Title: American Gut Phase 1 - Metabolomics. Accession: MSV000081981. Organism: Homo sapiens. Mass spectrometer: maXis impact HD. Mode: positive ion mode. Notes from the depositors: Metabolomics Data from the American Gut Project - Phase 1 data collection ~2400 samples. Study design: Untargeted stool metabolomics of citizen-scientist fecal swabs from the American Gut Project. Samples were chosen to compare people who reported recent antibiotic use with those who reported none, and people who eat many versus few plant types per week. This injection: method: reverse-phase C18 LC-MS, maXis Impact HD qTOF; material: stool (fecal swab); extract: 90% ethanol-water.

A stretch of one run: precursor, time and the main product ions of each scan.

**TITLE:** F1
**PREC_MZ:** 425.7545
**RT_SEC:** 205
MZ & Abund \\
89.059 & 1000 \\
122.065 & 143 \\
133.084 & 757 \\
144.073 & 186 \\
166.091 & 824 \\
177.108 & 286 \\
188.103 & 744 \\
199.124 & 306 \\
210.113 & 252 \\
276.154 & 199 \\
406.242 & 223 \\
406.758 & 209 \\
417.237 & 292 \\
417.746 & 159 \\
//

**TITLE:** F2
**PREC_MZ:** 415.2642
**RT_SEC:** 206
MZ & Abund \\
87.039 & 168 \\
89.060 & 1000 \\
102.068 & 197 \\
124.080 & 171 \\
131.070 & 147 \\
133.086 & 734 \\
144.079 & 194 \\
166.090 & 306 \\
177.113 & 509 \\
210.117 & 225 \\
243.153 & 185 \\
384.248 & 147 \\
413.206 & 286 \\
413.707 & 202 \\
//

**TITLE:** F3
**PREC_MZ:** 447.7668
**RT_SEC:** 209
MZ & Abund \\
89.060 & 1000 \\
133.093 & 300 \\
144.077 & 379 \\
166.091 & 769 \\
177.107 & 316 \\
178.117 & 195 \\
188.108 & 458 \\
195.127 & 189 \\
265.166 & 290 \\
276.158 & 189 \\
343.113 & 184 \\
409.083 & 200 \\
439.249 & 184 \\
440.254 & 200 \\
//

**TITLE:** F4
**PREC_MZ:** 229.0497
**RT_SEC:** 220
MZ & Abund \\
129.068 & 17 \\
139.061 & 21 \\
145.928 & 13 \\
157.066 & 144 \\
158.068 & 51 \\
172.991 & 13 \\
184.049 & 29 \\
185.061 & 159 \\
186.061 & 35 \\
186.957 & 24 \\
202.021 & 14 \\
215.084 & 12 \\
216.114 & 18 \\
229.051 & 1000 \\
//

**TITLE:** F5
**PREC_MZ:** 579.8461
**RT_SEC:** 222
MZ & Abund \\
89.062 & 320 \\
133.086 & 1000 \\
144.078 & 751 \\
177.114 & 340 \\
193.046 & 198 \\
210.116 & 300 \\
254.143 & 254 \\
276.151 & 203 \\
409.194 & 223 \\
454.159 & 274 \\
571.324 & 431 \\
572.332 & 431 \\
577.865 & 264 \\
579.851 & 822 \\
//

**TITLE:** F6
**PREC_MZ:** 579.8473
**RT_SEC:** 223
MZ & Abund \\
89.059 & 362 \\
133.085 & 885 \\
177.108 & 308 \\
221.138 & 446 \\
265.164 & 408 \\
560.353 & 362 \\
568.855 & 677 \\
569.357 & 1000 \\
571.310 & 415 \\
571.364 & 392 \\
571.832 & 339 \\
572.326 & 593 \\
575.765 & 323 \\
577.885 & 315 \\
//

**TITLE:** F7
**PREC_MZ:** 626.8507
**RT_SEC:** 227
MZ & Abund \\
227.925 & 136 \\
244.926 & 98 \\
247.932 & 89 \\
477.992 & 123 \\
541.011 & 119 \\
542.010 & 112 \\
615.860 & 78 \\
622.041 & 79 \\
623.035 & 774 \\
623.874 & 91 \\
624.033 & 1000 \\
624.375 & 114 \\
625.047 & 106 \\
626.858 & 177 \\
//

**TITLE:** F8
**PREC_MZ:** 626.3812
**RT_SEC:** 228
MZ & Abund \\
227.926 & 48 \\
245.935 & 50 \\
413.980 & 40 \\
541.009 & 102 \\
622.037 & 62 \\
623.031 & 1000 \\
624.033 & 311 \\
//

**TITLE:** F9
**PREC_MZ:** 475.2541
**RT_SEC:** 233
MZ & Abund \\
102.065 & 68 \\
117.092 & 77 \\
133.082 & 96 \\
135.092 & 68 \\
210.125 & 102 \\
225.185 & 59 \\
232.130 & 75 \\
254.146 & 155 \\
303.141 & 64 \\
315.328 & 68 \\
351.101 & 66 \\
364.980 & 71 \\
454.010 & 61 \\
475.249 & 1000 \\
//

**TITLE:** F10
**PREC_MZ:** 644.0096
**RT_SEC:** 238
MZ & Abund \\
176.024 & 85 \\
229.922 & 85 \\
339.361 & 102 \\
359.098 & 99 \\
371.996 & 105 \\
417.138 & 95 \\
496.760 & 88 \\
530.990 & 85 \\
545.051 & 126 \\
587.082 & 82 \\
603.974 & 109 \\
622.298 & 88 \\
641.008 & 153 \\
644.006 & 1000 \\
//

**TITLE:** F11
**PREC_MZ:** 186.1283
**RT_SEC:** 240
MZ & Abund \\
75.027 & 197 \\
77.001 & 63 \\
83.087 & 73 \\
115.060 & 91 \\
117.933 & 61 \\
125.986 & 78 \\
127.095 & 106 \\
128.937 & 139 \\
129.948 & 71 \\
141.066 & 63 \\
145.104 & 298 \\
146.108 & 61 \\
163.114 & 1000 \\
164.118 & 71 \\
//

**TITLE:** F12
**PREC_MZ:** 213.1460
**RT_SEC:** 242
MZ & Abund \\
81.069 & 86 \\
106.999 & 113 \\
120.086 & 59 \\
131.929 & 110 \\
133.086 & 129 \\
140.914 & 59 \\
195.125 & 56 \\
200.102 & 86 \\
203.092 & 62 \\
213.147 & 1000 \\
//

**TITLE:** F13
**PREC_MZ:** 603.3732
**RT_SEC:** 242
MZ & Abund \\
89.061 & 114 \\
125.095 & 143 \\
133.090 & 111 \\
197.109 & 111 \\
215.129 & 1000 \\
259.148 & 141 \\
303.185 & 124 \\
391.223 & 97 \\
435.285 & 122 \\
567.339 & 157 \\
572.299 & 114 \\
585.347 & 357 \\
600.295 & 103 \\
603.381 & 319 \\
//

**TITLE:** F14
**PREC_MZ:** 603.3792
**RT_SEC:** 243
MZ & Abund \\
103.041 & 106 \\
177.113 & 123 \\
215.130 & 1000 \\
216.132 & 120 \\
260.156 & 116 \\
323.181 & 120 \\
347.212 & 110 \\
433.502 & 133 \\
479.291 & 126 \\
567.365 & 150 \\
585.351 & 156 \\
597.848 & 123 \\
601.338 & 116 \\
603.380 & 262 \\
//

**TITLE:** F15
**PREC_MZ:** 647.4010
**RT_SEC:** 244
MZ & Abund \\
89.062 & 70 \\
133.083 & 133 \\
151.101 & 65 \\
155.006 & 75 \\
187.096 & 61 \\
198.122 & 60 \\
215.129 & 1000 \\
259.154 & 191 \\
363.003 & 61 \\
629.371 & 104 \\
638.268 & 67 \\
644.006 & 188 \\
645.028 & 60 \\
647.399 & 211 \\
//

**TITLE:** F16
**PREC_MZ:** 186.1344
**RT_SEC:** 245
MZ & Abund \\
75.026 & 137 \\
84.959 & 57 \\
93.034 & 91 \\
97.104 & 67 \\
127.092 & 226 \\
145.084 & 61 \\
145.104 & 253 \\
159.012 & 59 \\
162.965 & 61 \\
163.116 & 1000 \\
163.941 & 59 \\
164.117 & 95 \\
181.121 & 162 \\
186.133 & 219 \\
//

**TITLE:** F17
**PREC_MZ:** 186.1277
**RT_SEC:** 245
MZ & Abund \\
79.021 & 51 \\
85.038 & 48 \\
95.013 & 50 \\
99.063 & 55 \\
127.092 & 164 \\
128.084 & 53 \\
145.105 & 221 \\
147.094 & 72 \\
161.944 & 50 \\
163.114 & 1000 \\
164.020 & 67 \\
164.115 & 101 \\
181.126 & 246 \\
186.129 & 143 \\
//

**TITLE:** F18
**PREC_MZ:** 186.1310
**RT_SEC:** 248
MZ & Abund \\
75.026 & 147 \\
127.092 & 276 \\
145.102 & 292 \\
146.102 & 57 \\
163.116 & 1000 \\
164.119 & 86 \\
181.125 & 167 \\
181.950 & 62 \\
186.129 & 164 \\
//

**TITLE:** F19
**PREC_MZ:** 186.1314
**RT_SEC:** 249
MZ & Abund \\
75.030 & 208 \\
84.049 & 94 \\
95.013 & 171 \\
99.063 & 83 \\
114.972 & 114 \\
115.058 & 94 \\
127.092 & 254 \\
145.105 & 704 \\
159.971 & 111 \\
163.116 & 1000 \\
164.117 & 120 \\
181.123 & 103 \\
181.944 & 134 \\
186.132 & 444 \\
//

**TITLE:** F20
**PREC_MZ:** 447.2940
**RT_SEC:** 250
MZ & Abund \\
142.018 & 55 \\
250.194 & 57 \\
255.093 & 59 \\
256.141 & 53 \\
366.003 & 51 \\
380.941 & 55 \\
381.112 & 72 \\
381.154 & 51 \\
389.127 & 57 \\
414.111 & 68 \\
428.321 & 81 \\
430.342 & 51 \\
445.220 & 142 \\
447.296 & 1000 \\
//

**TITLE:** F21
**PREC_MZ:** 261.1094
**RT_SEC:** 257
MZ & Abund \\
95.086 & 500 \\
109.101 & 833 \\
113.096 & 528 \\
131.004 & 778 \\
157.945 & 445 \\
177.952 & 1000 \\
193.014 & 694 \\
202.039 & 778 \\
228.924 & 889 \\
236.054 & 861 \\
//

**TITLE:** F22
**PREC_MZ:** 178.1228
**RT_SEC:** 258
MZ & Abund \\
119.048 & 69 \\
128.949 & 100 \\
146.868 & 75 \\
148.083 & 50 \\
150.073 & 119 \\
151.057 & 94 \\
167.021 & 91 \\
178.124 & 1000 \\
//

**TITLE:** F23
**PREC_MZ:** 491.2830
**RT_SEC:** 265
MZ & Abund \\
99.986 & 65 \\
148.081 & 69 \\
158.894 & 103 \\
159.114 & 71 \\
209.073 & 118 \\
228.965 & 71 \\
235.129 & 76 \\
255.105 & 69 \\
273.227 & 83 \\
337.030 & 83 \\
394.300 & 78 \\
412.336 & 83 \\
431.330 & 147 \\
491.280 & 1000 \\
//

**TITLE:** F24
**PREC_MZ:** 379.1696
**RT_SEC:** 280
MZ & Abund \\
102.053 & 100 \\
138.967 & 133 \\
179.009 & 116 \\
181.116 & 93 \\
192.889 & 96 \\
227.209 & 176 \\
241.137 & 93 \\
269.959 & 100 \\
291.769 & 120 \\
300.192 & 106 \\
319.149 & 306 \\
348.730 & 100 \\
360.019 & 106 \\
379.174 & 1000 \\
//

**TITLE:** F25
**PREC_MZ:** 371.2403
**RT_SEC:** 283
MZ & Abund \\
136.930 & 105 \\
139.109 & 82 \\
177.123 & 140 \\
191.147 & 120 \\
198.907 & 79 \\
237.145 & 120 \\
247.927 & 152 \\
274.943 & 134 \\
289.729 & 85 \\
314.703 & 79 \\
320.121 & 73 \\
329.105 & 73 \\
369.223 & 172 \\
371.239 & 1000 \\
//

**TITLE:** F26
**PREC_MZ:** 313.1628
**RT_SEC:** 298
MZ & Abund \\
113.064 & 117 \\
126.028 & 64 \\
134.010 & 70 \\
195.095 & 75 \\
209.094 & 103 \\
209.986 & 73 \\
219.180 & 64 \\
238.121 & 75 \\
254.184 & 73 \\
272.162 & 70 \\
293.038 & 87 \\
311.183 & 148 \\
311.230 & 70 \\
313.161 & 1000 \\
//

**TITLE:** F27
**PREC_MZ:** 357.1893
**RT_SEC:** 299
MZ & Abund \\
132.108 & 62 \\
136.916 & 62 \\
161.137 & 71 \\
172.950 & 57 \\
201.082 & 71 \\
205.008 & 66 \\
206.058 & 57 \\
313.160 & 84 \\
335.162 & 55 \\
338.181 & 60 \\
340.230 & 55 \\
355.184 & 68 \\
355.249 & 117 \\
357.189 & 1000 \\
//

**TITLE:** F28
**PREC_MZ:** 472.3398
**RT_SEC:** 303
MZ & Abund \\
171.138 & 1000 \\
172.142 & 118 \\
453.306 & 147 \\
454.305 & 47 \\
470.334 & 111 \\
//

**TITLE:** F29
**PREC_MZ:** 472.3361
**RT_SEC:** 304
MZ & Abund \\
133.086 & 42 \\
171.138 & 1000 \\
172.142 & 95 \\
453.306 & 170 \\
470.336 & 98 \\
//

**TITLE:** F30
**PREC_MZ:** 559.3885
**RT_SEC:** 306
MZ & Abund \\
89.059 & 49 \\
133.086 & 49 \\
171.138 & 1000 \\
172.142 & 119 \\
541.358 & 181 \\
542.362 & 58 \\
559.387 & 129 \\
//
